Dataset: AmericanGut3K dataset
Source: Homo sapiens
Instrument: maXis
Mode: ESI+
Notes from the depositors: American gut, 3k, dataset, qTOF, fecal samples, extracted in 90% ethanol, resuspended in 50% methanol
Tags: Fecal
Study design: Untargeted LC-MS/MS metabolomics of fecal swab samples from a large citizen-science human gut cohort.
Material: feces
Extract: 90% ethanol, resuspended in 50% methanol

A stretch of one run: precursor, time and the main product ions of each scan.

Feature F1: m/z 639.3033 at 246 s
177.1113 <136>
301.1531 <831>
302.1548 <150>
328.1402 <248>
355.1670 <112>
429.1703 <451>
430.1693 <112>
431.1779 <304>
637.3461 <238>
639.3000 <999>

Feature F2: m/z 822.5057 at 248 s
89.0616 <246>
133.0840 <200>
215.1299 <957>
241.1468 <127>
259.1528 <351>
303.1815 <198>
347.2020 <123>
355.2643 <116>
356.2686 <116>
822.5103 <999>

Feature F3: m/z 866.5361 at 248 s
105.0427 <95>
133.0940 <182>
215.1268 <999>
216.1298 <112>
259.1495 <122>
300.0107 <105>
303.1823 <224>
652.7606 <125>
831.5206 <102>
866.5389 <967>

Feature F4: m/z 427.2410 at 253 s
119.0875 <60>
135.0425 <49>
271.2086 <54>
385.1773 <71>
387.8954 <47>
424.2674 <56>
425.1919 <65>
425.2223 <74>
425.2822 <95>
427.2444 <999>

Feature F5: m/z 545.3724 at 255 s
140.0673 <62>
144.0725 <43>
155.1062 <52>
210.1242 <41>
215.1261 <44>
353.2528 <36>
371.2589 <39>
542.8013 <41>
543.3259 <40>
545.3716 <999>

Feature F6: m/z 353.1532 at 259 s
81.0692 <105>
130.0808 <77>
135.0928 <73>
135.1194 <69>
151.1062 <109>
173.1117 <62>
188.0958 <75>
213.1672 <75>
264.2718 <88>
353.1574 <999>

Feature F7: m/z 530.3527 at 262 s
88.0401 <262>
89.0604 <202>
133.0873 <144>
143.1060 <828>
144.1006 <999>
513.3173 <154>
514.3354 <204>
528.3153 <331>
528.7903 <125>
530.3485 <504>

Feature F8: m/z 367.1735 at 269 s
148.1107 <89>
149.0585 <89>
156.0577 <86>
194.1107 <86>
199.0463 <110>
199.1045 <122>
241.0934 <89>
307.1501 <276>
321.2202 <104>
367.1697 <999>

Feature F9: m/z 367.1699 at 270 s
139.0724 <102>
143.1104 <105>
221.0988 <99>
225.1479 <143>
227.0584 <105>
247.1291 <171>
281.1028 <127>
307.1504 <118>
365.1586 <208>
367.1721 <999>

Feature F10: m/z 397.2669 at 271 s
177.1643 <61>
206.0876 <63>
240.1612 <70>
335.1433 <68>
343.2263 <81>
362.0384 <74>
375.1326 <81>
377.2787 <90>
395.1826 <85>
397.2718 <999>

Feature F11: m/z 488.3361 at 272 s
161.1308 <110>
271.2090 <197>
357.2795 <431>
358.2875 <168>
381.2755 <183>
410.3052 <166>
428.3178 <440>
429.3316 <115>
486.3532 <212>
488.3404 <999>

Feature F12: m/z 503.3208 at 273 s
117.0686 <99>
185.1398 <85>
233.1551 <77>
258.1472 <77>
371.6895 <81>
387.7507 <77>
442.2178 <77>
471.3155 <75>
500.2319 <114>
503.3187 <999>

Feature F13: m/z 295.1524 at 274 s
95.0476 <69>
177.1229 <100>
199.1185 <59>
235.1328 <113>
250.0264 <63>
262.1526 <65>
273.1502 <56>
275.2061 <63>
278.1959 <56>
295.1484 <999>

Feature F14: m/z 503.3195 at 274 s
118.0783 <88>
170.1172 <99>
172.1265 <90>
187.1171 <92>
443.2878 <108>
483.2713 <108>
490.9007 <95>
501.2693 <108>
501.3018 <135>
503.3169 <999>

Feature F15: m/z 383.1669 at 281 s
121.1026 <179>
161.1322 <42>
261.1465 <41>
321.1672 <148>
322.1711 <51>
323.1490 <132>
365.3098 <106>
381.1890 <757>
381.3000 <64>
383.1697 <999>

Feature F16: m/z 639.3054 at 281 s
131.0040 <113>
289.1534 <161>
301.1524 <604>
303.1352 <123>
401.1699 <135>
413.1705 <201>
429.1683 <473>
431.1819 <228>
516.2311 <346>
639.3032 <999>

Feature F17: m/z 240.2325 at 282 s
83.0837 <54>
93.0690 <44>
95.0824 <56>
97.0998 <53>
121.1084 <46>
133.0484 <54>
161.1335 <73>
183.1736 <48>
198.0197 <53>
240.2345 <999>

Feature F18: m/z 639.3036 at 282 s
301.1534 <594>
302.1541 <161>
329.1463 <130>
401.1682 <121>
429.1624 <247>
430.1746 <124>
431.1817 <140>
516.2329 <193>
517.2368 <126>
639.3010 <999>

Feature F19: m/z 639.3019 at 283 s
133.0862 <155>
257.1274 <134>
283.1421 <186>
301.1539 <376>
429.1738 <338>
430.1685 <183>
431.1821 <195>
432.1798 <153>
516.2332 <289>
639.3045 <999>

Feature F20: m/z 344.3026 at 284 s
240.2322 <999>
241.2348 <157>

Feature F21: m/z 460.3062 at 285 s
163.0491 <140>
203.1429 <153>
207.0663 <999>
221.1489 <209>
237.0743 <696>
325.2581 <203>
371.2529 <312>
412.1426 <287>
457.2690 <212>
460.3013 <718>

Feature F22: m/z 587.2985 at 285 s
79.0584 <123>
133.0846 <132>
212.1648 <262>
221.1378 <175>
255.1440 <163>
299.1395 <999>
300.1460 <376>
301.1530 <223>
585.2437 <217>
585.2926 <184>

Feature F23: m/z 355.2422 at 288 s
86.0586 <38>
116.0683 <45>
177.8768 <38>
179.1080 <54>
235.1307 <64>
288.8222 <39>
320.2552 <45>
337.1879 <42>
353.2368 <54>
355.2471 <999>

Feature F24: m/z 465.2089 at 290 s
95.0859 <88>
145.1061 <111>
147.1158 <94>
266.1918 <81>
345.1658 <79>
348.1803 <85>
405.2023 <125>
407.2075 <142>
412.2846 <74>
465.2118 <999>

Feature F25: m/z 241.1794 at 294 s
77.0362 <37>
123.0933 <39>
135.0847 <44>
141.1283 <138>
160.9383 <39>
163.1500 <47>
181.1600 <62>
184.2026 <39>
197.0115 <36>
241.1821 <999>

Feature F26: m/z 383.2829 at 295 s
171.1379 <999>
172.1413 <113>
365.2496 <109>

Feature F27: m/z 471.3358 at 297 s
171.1380 <999>
172.1407 <107>
453.3055 <179>
454.3116 <54>
469.2052 <44>
471.3345 <40>

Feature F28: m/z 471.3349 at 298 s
171.1375 <999>
172.1403 <124>
453.3051 <171>
454.3115 <50>
471.3358 <51>

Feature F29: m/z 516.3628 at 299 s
89.0594 <44>
133.0855 <42>
171.1379 <999>
172.1414 <118>
497.3325 <191>
498.3340 <44>
514.3591 <232>

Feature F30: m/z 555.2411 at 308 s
117.0705 <74>
171.1373 <190>
173.1337 <225>
174.1346 <89>
313.1790 <53>
435.2035 <115>
493.2403 <118>
495.2236 <175>
553.2571 <260>
555.2438 <999>
